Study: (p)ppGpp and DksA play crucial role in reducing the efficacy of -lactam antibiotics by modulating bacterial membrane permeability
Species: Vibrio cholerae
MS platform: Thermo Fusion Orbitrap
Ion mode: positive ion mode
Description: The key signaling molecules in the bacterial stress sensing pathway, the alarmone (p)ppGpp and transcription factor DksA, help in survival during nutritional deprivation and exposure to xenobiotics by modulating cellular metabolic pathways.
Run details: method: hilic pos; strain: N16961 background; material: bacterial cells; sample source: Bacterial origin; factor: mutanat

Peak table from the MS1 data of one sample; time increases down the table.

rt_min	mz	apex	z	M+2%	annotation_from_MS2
7.56	270.957	1.6e5	-	-
7.56	710.962	1.5e5	-	-
7.56	751.963	1.4e5	-	-
7.56	669.960	1.3e5	-	-
7.56	792.965	1.2e5	-	-
7.56	576.478	1.1e5	-	-
7.56	352.960	9.1e4	-	-
7.56	833.966	8.0e4	-	-
7.56	464.953	7.9e4	-	-
7.56	535.477	7.2e4	-	-
7.56	132.905	7.2e4	-	-
7.59	128.954	3.5e6	1	-
7.59	202.969	1.0e6	1	7
7.59	250.949	7.5e5	-	-
7.59	332.952	4.8e5	-	-
7.59	308.934	4.3e5	-	-
7.59	242.962	4.0e5	-	-
7.59	398.924	3.6e5	-	-
7.59	480.927	3.6e5	-	-
7.59	562.930	3.1e5	-	-
7.59	390.937	2.9e5	-	-
7.59	316.921	2.6e5	-	-
7.59	540.948	2.1e5	-	-
7.59	472.940	1.9e5	-	-
7.59	120.966	1.8e5	-	-
7.59	376.942	1.8e5	-	-
7.59	414.955	1.7e5	-	-
7.59	458.945	1.4e5	-	-
7.59	300.946	1.3e5	-	-
7.59	210.957	1.2e5	-	-
7.59	518.966	1.1e5	-	-
7.59	382.949	1.0e5	-	-
7.59	268.915	7.0e4	-	-
7.62	234.918	2.8e5	-	-
7.62	168.946	1.7e5	-	-
7.62	274.910	1.6e5	-	-
7.62	266.923	1.1e5	-	-
7.62	318.900	8.6e4	-	-
7.62	218.943	7.7e4	-	-
7.65	144.928	4.9e5	-	-
7.65	250.892	1.0e5	-	-
7.65	78.956	8.4e4	-	-
7.68	184.920	7.2e4	-	-
7.68	136.940	7.2e4	-	-
7.77	393.286	1.0e5	-	-	C21H37N4O3+
8.06	160.901	1.4e5	-	-
8.18	72.081	1.0e5	1	-
8.21	89.107	7.4e4	-	-	C4H13N2+
8.51	147.113	6.1e5	1	-
8.51	130.086	2.0e5	1	-	C6H12NO2+
8.51	102.091	1.3e5	1	-	C5H12NO+
8.54	84.081	9.9e4	1	-
8.60	175.119	6.3e5	1	-	Arginine, C6H14N4O2 [M+H]+
8.60	130.098	2.8e5	1	-	C5H12N3O+
8.60	127.098	1.2e5	1	-	C5H11N4+
8.66	232.166	7.7e4	-	-	C10H22N3O3+
10.72	157.170	1.0e5	1	-
13.68	140.002	8.6e4	-	-
14.98	174.160	1.1e5	-	-	C8H20N3O+
17.02	259.213	7.1e4	1	-	C12H27N4O2+
17.05	297.169	9.6e4	-	-
17.58	304.248	8.7e4	-	-	C16H30O4 [M+NH4]+
18.23	174.160	6.2e5	-	-	C8H20N3O+
18.26	445.120	1.0e5	-	-
18.38	419.316	1.1e5	-	-	C26H43O4+
18.41	462.147	1.2e6	1	21
18.41	139.112	9.4e4	-	-	C9H15O+
19.03	122.081	7.2e4	-	-
19.18	163.133	7.0e4	-	-
19.54	276.196	8.4e4	1	-
19.60	526.431	1.5e5	1	-	C27H60NO8+
19.60	570.458	1.3e5	1	6	C29H64NO9+
19.60	614.484	1.1e5	1	-
19.60	512.416	8.4e4	1	-	C26H58NO8+
19.60	658.510	8.3e4	1	-
19.60	556.442	8.1e4	1	-
19.63	279.159	3.6e5	1	-
19.63	482.405	1.5e5	1	-	C25H56NO7+
19.63	149.023	1.4e5	1	-	C8H5O3+
19.63	438.379	1.1e5	1	-
19.63	317.115	1.0e5	1	-
19.63	468.390	8.4e4	1	-
19.63	540.447	7.4e4	1	-	C28H62NO8+
19.63	496.421	7.4e4	1	-
19.68	297.058	3.6e5	1	17
19.68	116.053	1.1e5	-	-
19.71	391.284	1.3e5	1	-
19.71	371.316	1.2e5	1	-	C22H43O4+
19.95	680.480	2.0e5	1	13
19.98	532.440	2.5e5	1	6
19.98	553.369	1.6e5	1	10
19.98	663.454	8.4e4	1	13	C42H64O4P+
20.01	176.875	1.3e5	-	-
20.28	242.284	1.3e6	1	1	Tetrabutylammonium, C16H36N [M]+
20.87	130.159	6.9e4	1	-	C8H20N+
